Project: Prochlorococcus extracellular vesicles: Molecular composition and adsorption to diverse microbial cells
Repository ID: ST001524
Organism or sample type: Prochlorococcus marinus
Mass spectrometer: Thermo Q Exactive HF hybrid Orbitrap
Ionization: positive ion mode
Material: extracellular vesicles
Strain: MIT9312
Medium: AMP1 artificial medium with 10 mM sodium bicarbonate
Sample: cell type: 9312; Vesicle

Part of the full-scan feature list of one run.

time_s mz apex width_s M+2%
113 346.259 9.3e4 7 -
114 279.158 3.1e5 11 -
114 285.207 2.9e5 8 -
114 267.195 2.2e5 12 -
114 567.420 2.1e5 7 -
114 869.557 1.9e5 12 -
114 297.242 1.9e5 7 -
114 454.293 1.6e5 4 -
114 302.232 1.5e5 9 -
114 584.420 1.3e5 6 -
114 377.284 1.3e5 4 -
114 482.171 1.2e5 4 -
114 402.249 1.2e5 16 -
114 474.306 1.1e5 12 -
114 341.232 1.0e5 9 -
114 327.216 1.0e5 13 -
114 351.268 1.0e5 4 -
114 430.280 9.2e4 13 -
114 402.285 9.0e4 12 -
114 335.220 8.8e4 8 -
114 221.190 8.4e4 4 -
114 432.295 7.7e4 12 -
114 365.231 7.0e4 6 -
115 742.546 2.7e5 6 -
115 523.471 2.6e5 8 -
115 601.424 2.4e5 6 -
115 804.585 2.1e5 5 -
115 583.414 1.7e5 7 -
115 818.562 1.7e5 5 -
115 556.493 1.6e5 7 -
115 316.175 1.4e5 9 -
115 418.280 1.4e5 13 -
115 344.207 1.3e5 13 -
115 339.216 1.2e5 14 -
115 279.232 1.2e5 6 -
115 237.185 1.1e5 18 -
115 381.225 8.7e4 19 -
115 252.207 7.9e4 107 -
116 313.274 6.6e5 8 -
116 570.473 5.7e5 7 -
116 753.451 5.3e5 4 26
116 704.531 4.5e5 7 -
116 325.237 4.4e5 7 -
116 715.495 3.0e5 5 -
116 701.520 2.8e5 7 -
116 758.540 2.6e5 6 -
116 495.441 2.2e5 6 -
116 745.485 1.8e5 6 -
116 728.495 1.8e5 4 -
116 680.481 1.7e5 11 -
116 447.295 1.6e5 4 -
116 693.456 1.5e5 7 -
116 773.553 1.4e5 5 -
116 119.086 1.3e5 17 -
116 295.227 1.3e5 13 -
116 549.414 1.3e5 5 -
116 217.195 1.2e5 4 -
116 563.466 1.2e5 4 -
116 404.265 1.1e5 17 -
116 147.113 8.8e4 16 -
116 155.106 8.7e4 36 -
117 348.202 6.3e5 6 -
117 338.342 6.1e5 8 -
117 304.175 6.0e5 6 -
117 533.420 5.8e5 6 -
117 376.259 5.2e5 6 -
117 551.430 5.1e5 6 -
117 554.477 4.7e5 6 -
117 751.463 4.5e5 7 -
117 493.425 4.1e5 7 -
117 195.138 3.8e5 11 -
117 352.321 3.2e5 9 -
117 235.205 3.2e5 6 -
117 713.484 2.8e5 6 -
117 253.180 2.7e5 10 -
117 765.515 2.6e5 7 -
117 332.206 2.4e5 17 -
117 774.534 2.4e5 6 -
117 281.211 2.0e5 7 -
117 300.217 2.0e5 8 -
117 507.404 1.9e5 5 -
117 307.227 1.9e5 7 -
117 296.186 1.7e5 4 -
117 517.425 1.7e5 7 -
117 271.190 1.4e5 10 -
117 374.254 1.3e5 16 -
117 395.266 1.3e5 4 -
117 568.456 1.2e5 5 -
117 681.488 1.2e5 8 -
117 297.169 1.2e5 23 -
117 763.498 1.1e5 4 -
117 323.221 1.1e5 12 -
117 149.132 1.1e5 12 -
117 374.217 1.1e5 18 -
117 151.148 1.0e5 9 -
117 135.117 1.0e5 13 -
117 293.173 9.9e4 15 -
117 373.258 9.8e4 6 -
117 460.290 9.1e4 13 -
117 406.343 8.2e4 66 -
117 367.209 8.1e4 20 -
117 337.199 7.6e4 18 -
118 778.566 5.2e5 6 -
118 552.462 4.5e5 6 -
118 706.508 4.1e5 5 -
118 711.468 3.4e5 7 -
118 91.055 2.6e5 29 -
118 336.326 2.6e5 9 -
118 95.086 2.2e5 25 -
118 283.190 2.1e5 16 -
118 764.516 2.1e5 8 -
118 376.319 1.6e5 9 -
118 396.332 1.5e5 4 -
118 293.211 1.5e5 9 -
118 249.185 1.5e5 12 -
118 330.227 1.4e5 11 -
118 358.222 1.4e5 10 -
118 297.206 1.3e5 10 -
118 792.546 1.3e5 6 -
118 416.264 1.2e5 9 -
118 392.228 1.2e5 14 -
118 390.248 1.2e5 18 -
118 720.478 1.2e5 6 -
118 236.164 1.1e5 11 -
118 193.159 1.1e5 8 -
118 434.275 1.1e5 14 -
118 133.101 1.1e5 15 -
118 330.191 1.1e5 14 -
118 279.195 1.1e5 8 -
118 388.269 9.9e4 17 -
118 223.169 9.5e4 26 -
118 277.216 9.4e4 9 -
118 257.150 9.4e4 7 -
118 109.065 9.3e4 36 -
118 446.275 9.3e4 16 -
118 378.212 9.0e4 9 -
118 367.247 8.3e4 14 -
118 241.180 8.0e4 33 -
119 269.211 3.9e5 7 -
119 648.432 3.8e5 6 -
119 755.491 3.1e5 8 -
119 344.243 2.6e5 11 -
119 653.387 2.6e5 6 -
119 311.222 2.4e5 10 -
119 415.211 2.3e5 8 -
119 360.238 2.0e5 14 -
119 636.432 2.0e5 6 -
119 239.164 1.9e5 12 -
119 281.174 1.9e5 11 -
119 309.205 1.8e5 15 -
119 269.175 1.8e5 19 -
119 284.141 1.8e5 5 -
119 293.115 1.6e5 9 -
119 251.200 1.6e5 12 -
119 299.185 1.5e5 13 -
119 209.154 1.5e5 24 -
119 376.233 1.5e5 16 -
119 555.318 1.5e5 8 -
119 257.175 1.5e5 9 -
119 265.180 1.5e5 19 -
119 641.388 1.4e5 8 -
119 235.169 1.4e5 12 -
119 251.164 1.3e5 19 -
119 221.154 1.3e5 16 -
119 362.217 1.3e5 14 -
119 388.233 1.3e5 14 -
119 351.215 1.2e5 14 -
119 325.200 1.2e5 16 -
119 291.194 1.2e5 18 -
119 311.184 1.1e5 27 -
119 285.169 1.1e5 9 -
119 362.254 1.1e5 14 -
119 228.196 1.1e5 48 -
119 139.112 1.1e5 31 -
119 323.162 1.1e5 36 -
119 277.141 1.1e5 18 -
119 125.096 1.1e5 30 -
119 314.196 1.0e5 8 -
119 263.164 9.8e4 16 -
119 139.075 9.6e4 29 -
119 321.167 9.3e4 30 -
119 255.195 8.9e4 16 -
119 274.201 8.6e4 17 -
119 211.169 8.5e4 8 -
119 341.196 8.4e4 8 -
119 769.470 8.4e4 5 -
119 313.200 8.3e4 10 -
119 301.201 7.9e4 6 -
119 213.148 7.7e4 6 -
119 664.458 7.4e4 11 -
119 318.227 7.2e4 7 -
120 123.117 1.6e5 22 -
120 324.274 1.1e5 4 -
120 292.175 9.6e4 16 -
120 177.127 8.6e4 8 -
121 448.233 5.5e5 7 -
121 432.238 4.7e5 7 -
121 105.070 3.1e5 8 -
121 445.233 2.5e5 6 -
121 267.122 2.1e5 7 -
121 300.180 1.6e5 8 -
121 121.065 1.2e5 4 -
121 161.132 1.0e5 6 -
121 365.194 9.2e4 16 -
121 233.154 7.6e4 8 -
122 485.359 5.5e5 6 -
122 425.136 3.6e5 7 -
122 265.196 3.1e5 7 -
122 409.162 2.6e5 6 -
122 121.101 2.0e5 23 -
122 227.128 1.7e5 17 -
122 244.154 1.0e5 11 -
122 288.217 9.9e4 12 -
122 231.116 9.9e4 5 -
122 332.170 8.0e4 7 -
122 132.081 7.3e4 23 -
122 149.096 6.9e4 5 -
122 351.178 6.2e4 9 -
123 258.170 5.4e5 8 -
123 302.196 4.7e5 9 -
123 241.143 3.8e5 8 -
123 265.141 3.4e5 6 -
123 260.186 3.0e5 7 -
123 111.081 2.2e5 17 -
123 261.110 2.0e5 5 -
123 179.143 2.0e5 4 -
123 304.212 2.0e5 9 -
123 263.125 1.9e5 7 -
123 223.133 1.8e5 15 -
123 197.154 1.8e5 8 -
123 323.183 1.5e5 17 -
123 286.201 1.3e5 11 -
123 207.138 1.2e5 12 -
123 295.190 1.2e5 16 -
123 239.128 1.2e5 15 -
123 381.188 9.3e4 13 -
123 297.131 9.2e4 21 -
123 350.217 8.2e4 12 -
123 339.178 8.0e4 16 -
123 257.138 6.9e4 7 -
124 274.165 2.0e5 6 -
124 425.157 1.4e5 9 -
124 225.148 1.4e5 15 -
124 245.175 1.2e5 7 -
124 364.233 1.2e5 15 -
124 247.165 9.5e4 4 -
124 292.202 9.4e4 4 -
124 420.202 9.1e4 11 -
124 307.151 8.9e4 15 -
124 163.075 8.5e4 7 -
124 209.117 7.3e4 22 -
125 109.102 2.9e5 17 -
125 192.138 1.8e5 7 -
125 320.207 1.5e5 10 -
125 271.178 8.3e4 4 -
126 253.105 5.3e5 7 -
126 280.175 3.5e5 6 -
126 169.122 2.9e5 7 -
126 316.321 2.8e5 13 -
126 263.149 2.3e5 5 -
126 195.102 1.1e5 12 -
126 213.112 1.1e5 6 -
126 107.086 1.0e5 32 -
126 325.162 9.7e4 18 -
126 311.147 9.2e4 17 -
126 119.049 9.2e4 6 -
126 629.474 8.2e4 4 -
126 127.112 7.8e4 7 -
126 147.116 7.5e4 11 -
127 360.202 5.5e5 8 -
127 113.060 4.4e5 7 -
127 631.489 2.0e5 7 -
127 211.133 1.7e5 26 -
127 285.131 1.7e5 10 -
127 246.170 1.6e5 10 -
127 309.227 1.2e5 5 -
127 199.180 1.1e5 19 -
127 207.159 1.1e5 5 -
127 183.138 9.6e4 7 -
127 165.128 9.4e4 14 -
127 331.210 9.3e4 13 -
127 137.133 7.7e4 4 -
127 369.188 6.3e4 10 -
127 187.127 5.8e4 7 -
128 419.170 4.5e5 8 -
128 441.152 4.0e5 8 -
128 401.159 2.9e5 10 -
128 283.117 2.6e5 13 -
128 251.125 2.4e5 15 -
128 880.599 2.2e5 7 -
128 229.143 2.2e5 9 -
128 878.584 1.6e5 7 -
128 436.197 1.5e5 7 -
128 241.105 1.5e5 5 -
128 346.222 1.3e5 18 -
128 193.122 1.2e5 20 -
128 236.149 1.2e5 4 -
128 286.165 1.2e5 8 -
128 433.205 1.2e5 5 -
128 309.167 1.1e5 19 -
128 458.260 1.1e5 4 -
128 295.152 1.0e5 24 -
128 290.196 1.0e5 16 -
128 428.249 9.3e4 5 -
128 882.612 9.1e4 4 -
128 739.473 8.8e4 15 -
128 337.162 7.7e4 11 -
128 464.228 7.6e4 9 -
128 248.149 6.0e4 4 -
128 383.204 5.7e4 10 -
128 260.149 5.7e4 12 -
128 236.164 5.4e4 11 -
128 385.184 5.0e4 5 -
129 419.189 2.8e5 7 -
129 169.086 2.6e5 8 -
129 225.196 2.4e5 8 -
129 359.167 2.1e5 7 -
129 414.233 1.9e5 6 -
129 477.231 1.6e5 7 -
129 233.078 1.4e5 6 -
129 417.210 1.1e5 6 -
129 352.196 1.1e5 5 -
129 396.223 1.0e5 5 -
129 185.114 1.0e5 5 -
129 262.165 9.7e4 12 -
129 354.212 9.2e4 5 -
129 435.163 8.5e4 4 -
129 415.194 7.5e4 6 -
129 299.147 5.3e4 5 -
130 345.152 4.6e5 7 -
130 251.185 4.0e5 7 -
130 163.133 2.3e5 8 -
130 237.148 1.7e5 21 -
130 361.184 1.6e5 7 -
130 398.239 1.5e5 9 -
130 442.265 1.5e5 7 -
130 357.152 1.3e5 6 -
130 340.196 1.1e5 6 -
130 179.107 8.3e4 26 -
130 328.196 8.1e4 4 -
130 323.146 6.6e4 17 -
131 623.250 5.3e5 8 -
131 123.081 5.2e5 10 -
131 403.194 3.9e5 8 -
131 273.167 3.1e5 10 -
131 365.301 2.6e5 10 -
131 361.126 1.8e5 6 -
131 384.223 1.8e5 8 -
131 97.065 1.8e5 26 -
131 290.160 1.4e5 8 -
131 199.132 1.1e5 11 -
131 306.191 1.0e5 13 -
131 380.228 1.0e5 16 -
131 322.185 8.7e4 5 -
131 324.165 8.5e4 4 -
131 338.217 7.4e4 6 -
131 295.115 6.5e4 8 -
131 461.236 6.4e4 5 -
131 310.186 6.3e4 4 -
131 410.238 6.1e4 5 -
131 165.091 6.1e4 13 -
131 125.060 5.9e4 10 -
132 368.228 2.6e5 8 -
132 269.136 2.0e5 12 -
132 271.115 1.6e5 6 -
132 197.117 1.6e5 18 -
132 343.173 1.5e5 9 -
132 324.202 1.4e5 8 -
132 287.147 1.3e5 9 -
132 278.160 1.1e5 7 -
132 284.170 1.0e5 4 -
132 382.244 9.7e4 13 -
132 255.120 9.3e4 9 -
132 345.189 8.5e4 6 -
132 426.269 7.6e4 6 -
132 227.164 7.5e4 8 -
132 101.060 7.0e4 12 -
132 297.204 6.1e4 5 -
133 329.157 6.3e5 7 -
133 186.112 2.9e5 5 -
133 313.162 2.8e5 7 -
133 249.148 2.6e5 7 -
133 267.158 1.8e5 23 -
133 345.132 1.6e5 7 -
133 352.233 1.4e5 8 -
133 200.164 1.1e5 7 -
133 264.159 5.2e4 8 -
134 341.157 1.5e5 9 -
134 482.332 1.4e5 5 -
134 336.202 1.3e5 17 -
134 240.144 1.3e5 6 -
134 281.136 1.2e5 28 -
134 183.102 1.2e5 31 -
134 222.149 1.1e5 11 -
134 487.288 1.1e5 7 -
134 387.199 1.1e5 10 -
134 327.178 1.1e5 19 -
134 614.463 9.1e4 7 -
134 265.105 5.9e4 16 -
134 183.143 4.9e4 10 -
